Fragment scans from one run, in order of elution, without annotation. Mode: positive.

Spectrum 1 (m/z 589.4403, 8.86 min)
ProductMz = 99.0801 101.0956 115.0751 115.1118 116.1170 117.0910 118.0938 159.1372 173.1132 173.1539 174.1557 175.1329 176.1364 231.1931 233.1751 234.1778 291.2182 292.2177 309.2254 349.2562 407.2972 465.3423
INTENSITY = 5 5 5 70 6 100 6 6 3 77 10 74 8 11 44 4 19 3 3 12 6 4

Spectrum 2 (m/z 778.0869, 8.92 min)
ProductMz = 87.0453 117.0888 157.1232 175.1326 203.1378 243.9513 247.1014 248.9155 269.1541 269.2468 297.9370 409.9518 449.9644 493.2867 561.9797 693.9922 694.9968 736.0361 737.0425 775.3959 775.5748 778.0882
INTENSITY = 7 7 4 6 3 4 4 3 4 5 5 5 6 4 11 100 16 35 8 4 6 34

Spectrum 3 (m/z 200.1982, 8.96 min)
ProductMz = 95.0890 163.1134 183.9658 200.1990
INTENSITY = 16 14 23 100

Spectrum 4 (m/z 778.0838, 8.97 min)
ProductMz = 175.9819 184.0744 219.1134 232.1629 237.9509 243.9401 244.9299 269.2399 297.9305 299.9330 317.9389 409.9391 479.9750 521.9708 541.9681 561.9661 693.9952 694.9887 736.0480 737.0707 776.5467 778.0826
INTENSITY = 4 4 4 4 4 8 4 4 5 4 5 6 4 8 4 13 100 21 15 5 4 35

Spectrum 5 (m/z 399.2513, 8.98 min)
ProductMz = 103.0773 103.1407 135.1147 143.0145 155.0665 165.0930 171.1397 174.9975 191.1378 195.1109 199.0726 227.1255 228.1356 230.8368 243.0986 255.0618 257.2246 299.1607 300.1609 343.1877 380.2517 381.2605
INTENSITY = 37 10 25 21 15 30 24 24 27 25 48 21 33 9 17 20 20 100 12 18 27 23

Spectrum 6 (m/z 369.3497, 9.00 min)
ProductMz = 109.0994 111.0826 123.1101 127.0630 130.0560 147.0704 147.1161 148.1189 175.1763 185.1279 205.1918 215.1757 226.1749 233.1853 237.0758 241.1845 259.2497 285.0094 299.0586 350.2001 367.3478 369.3458
INTENSITY = 28 21 17 27 26 31 25 30 34 20 44 23 19 19 23 18 22 23 26 24 25 100

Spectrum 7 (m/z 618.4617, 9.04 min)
ProductMz = 99.0807 101.0958 115.0759 115.1117 116.1143 117.0910 118.0943 157.1241 159.1387 173.1167 173.1531 174.1561 175.1326 176.1351 231.1949 233.1743 234.1773 289.2371 291.2160 349.2577 407.2996 465.3427
INTENSITY = 3 9 15 73 6 100 8 3 3 3 92 10 79 7 15 47 6 3 21 13 8 4

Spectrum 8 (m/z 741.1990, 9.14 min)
ProductMz = 100.0859 115.0799 117.0912 149.0458 175.1356 251.1902 268.0251 291.2244 299.0586 300.0643 311.2949 326.9664 344.9842 355.0793 359.0341 360.0250 371.2297 429.0880 503.1061 522.1160 621.4397 720.4811
INTENSITY = 20 17 63 15 54 23 20 24 100 50 16 22 17 30 24 20 17 48 50 19 18 16

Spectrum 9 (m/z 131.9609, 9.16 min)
ProductMz = 89.9393 121.9661 122.9651 131.9619
INTENSITY = 8 100 8 12

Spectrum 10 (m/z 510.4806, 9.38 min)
ProductMz = 121.0663 133.0945 135.1107 236.2413 250.2547 254.2257 256.2239 256.2661 264.2666 267.1275 270.2362 276.0946 293.2987 310.3107 313.0622 318.8067 354.8130 421.3423 465.3427 492.4739 493.4775 494.4718
INTENSITY = 12 17 12 10 17 19 13 10 56 11 14 10 16 18 10 12 16 11 11 100 42 15

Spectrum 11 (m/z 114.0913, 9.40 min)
ProductMz = 86.0924 114.0914
INTENSITY = 3 100

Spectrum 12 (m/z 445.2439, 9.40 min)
ProductMz = 118.0895 139.0772 139.1143 149.0243 219.1486 243.1255 269.1783 320.1345 341.2047 359.0284 386.3564 399.2348 400.2148 403.9736 425.3555 442.3569 443.2474 443.2908 443.3266 445.2484
INTENSITY = 27 21 26 100 18 14 26 18 24 39 18 28 30 25 26 26 18 5 35 54

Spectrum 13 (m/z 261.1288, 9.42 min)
ProductMz = 148.8393 167.0439 183.1324 184.1061 243.2070 261.1275
INTENSITY = 5 20 12 15 14 100

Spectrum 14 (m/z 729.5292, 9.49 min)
ProductMz = 115.1101 117.0886 125.0814 129.0943 161.0996 173.1547 175.1390 252.1877 269.1878 291.2173 299.2532 307.2701 308.2551 309.2738 349.2698 390.3633 524.3726 617.3998 726.5667 727.4696 727.5333 729.5261
INTENSITY = 4 10 6 6 10 7 4 4 6 5 4 6 4 6 5 4 4 5 5 5 9 100

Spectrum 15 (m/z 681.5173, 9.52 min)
ProductMz = 101.0975 115.1117 117.0912 121.0601 173.1531 174.1572 175.1372 195.1455 215.0213 217.1667 231.1935 233.1776 234.1818 235.1877 249.2104 281.2455 290.2139 291.2120 597.9545 639.9737 670.5026 681.5250
INTENSITY = 17 21 42 9 46 22 32 8 10 8 13 24 7 8 11 9 7 11 23 8 9 100

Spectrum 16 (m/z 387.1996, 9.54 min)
ProductMz = 150.0442 192.1795 193.1170 221.1871 225.0467 226.2016 257.8568 281.0051 295.1873 301.1538 327.3163 339.3378 341.2020 385.2515 385.2935 387.2035
INTENSITY = 8 27 14 15 29 9 15 22 20 20 7 14 18 49 56 100

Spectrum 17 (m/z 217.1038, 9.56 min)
ProductMz = 139.8914 157.0844 182.1171 191.0844 217.1039
INTENSITY = 7 27 25 30 100

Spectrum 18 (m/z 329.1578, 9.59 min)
ProductMz = 137.0794 179.1031 201.1077 244.1188 251.1527 267.1643 269.2650 281.9047 310.2620 329.1604
INTENSITY = 32 23 35 22 9 25 24 19 27 100

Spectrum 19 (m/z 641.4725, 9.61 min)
ProductMz = 89.0562 179.1131 191.1389 203.1305 239.0532 303.2395 307.2679 327.1004 327.2843 331.1757 381.0837 405.2315 447.2374 554.4271 578.5091 581.4346 582.4339 623.5967 638.5040 639.5062 639.9016 641.4774
INTENSITY = 11 6 8 7 8 9 8 8 11 9 5 8 9 4 8 5 8 8 28 8 5 100

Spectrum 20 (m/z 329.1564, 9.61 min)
ProductMz = 98.9829 116.9568 123.1206 209.1174 256.1208 267.2297 271.1623 291.2397 293.2038 327.2537 329.1529
INTENSITY = 19 11 18 19 12 4 15 29 16 22 100

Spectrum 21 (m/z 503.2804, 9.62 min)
ProductMz = 85.0845 139.0653 155.1146 175.1310 183.2122 231.1377 255.2168 256.2324 465.3153 501.0121 501.2220 501.2736 501.3687 503.2864
INTENSITY = 24 22 27 17 26 15 14 14 15 7 23 10 7 100

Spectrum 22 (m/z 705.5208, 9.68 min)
ProductMz = 99.0799 101.0967 115.0753 115.1120 116.1137 117.0910 118.0957 173.1533 174.1555 175.1334 176.1378 231.1961 232.1971 233.1741 234.1783 251.1858 289.2360 291.2168 292.2180 349.2587 407.3008 465.3379
INTENSITY = 5 3 9 54 3 81 4 100 6 60 8 21 4 51 6 4 4 22 4 13 8 6

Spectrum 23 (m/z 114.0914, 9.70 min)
ProductMz = 113.0702 114.0471 114.0907
INTENSITY = 15 12 100

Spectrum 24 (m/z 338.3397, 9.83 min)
ProductMz = 100.1110 107.0877 195.0975 227.0906 268.2477 290.8851 321.1418 338.3378
INTENSITY = 13 10 16 10 6 3 14 100

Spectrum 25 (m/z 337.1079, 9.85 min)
ProductMz = 83.0822 97.0990 109.0996 115.0964 163.1499 171.1269 203.9961 233.2206 234.2063 251.1568 258.1495 296.0620 296.2887 309.1436 319.2892 321.2388 335.1974
INTENSITY = 81 50 100 66 65 59 15 64 68 48 64 61 41 76 47 59 31

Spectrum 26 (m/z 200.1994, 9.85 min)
ProductMz = 160.0742 200.2026
INTENSITY = 24 100

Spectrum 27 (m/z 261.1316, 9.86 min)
ProductMz = 107.0736 123.0812 233.0638 234.1002 251.9094 261.1307
INTENSITY = 14 16 13 9 11 100

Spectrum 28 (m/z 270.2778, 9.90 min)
ProductMz = 100.0398 213.1181 230.1385 251.0604 253.1032 254.1831 270.2755
INTENSITY = 9 8 11 6 7 8 100

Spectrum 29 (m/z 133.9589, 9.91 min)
ProductMz = 89.0610 105.9483 116.0712 122.0170 122.9650 123.9643 133.9583
INTENSITY = 6 5 4 5 11 100 15

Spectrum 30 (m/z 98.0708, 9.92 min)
ProductMz = 98.0713
INTENSITY = 100

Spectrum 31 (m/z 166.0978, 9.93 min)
ProductMz = 165.0769 165.1135 165.9612 166.1000
INTENSITY = 22 100 8 60

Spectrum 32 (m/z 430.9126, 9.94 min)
ProductMz = 90.9773 158.9681 159.9585 201.1689 226.9520 227.0426 227.8153 228.9596 253.9216 256.9390 268.0603 274.7745 282.9793 294.9451 309.0867 340.8046 349.0756 349.1003 359.9806 362.9306 365.0865 429.1299
INTENSITY = 27 15 10 4 100 12 3 25 9 14 22 8 14 8 7 9 6 6 6 10 8 9

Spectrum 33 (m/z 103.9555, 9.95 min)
ProductMz = 93.9558
INTENSITY = 100

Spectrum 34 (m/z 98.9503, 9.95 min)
ProductMz = 87.0045 88.0051 90.9466 92.9489 96.0094 97.0088 98.9516
INTENSITY = 100 24 8 19 48 47 23

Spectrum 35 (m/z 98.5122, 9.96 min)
ProductMz = 84.9442 87.0044 87.8797 88.0053 90.9479 92.9493 97.0075
INTENSITY = 26 100 6 42 32 15 50

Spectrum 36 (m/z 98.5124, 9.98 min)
ProductMz = 87.0044 88.0042 88.9494 89.9596 90.9460 96.0078
INTENSITY = 100 19 16 9 22 36

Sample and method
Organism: Homo sapiens
Instrument: maXis
Preparation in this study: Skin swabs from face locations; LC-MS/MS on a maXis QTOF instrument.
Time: day 14, 84 hours after use
Treatment: Colgate facial cleanser
Material: facial skin swab
Dataset: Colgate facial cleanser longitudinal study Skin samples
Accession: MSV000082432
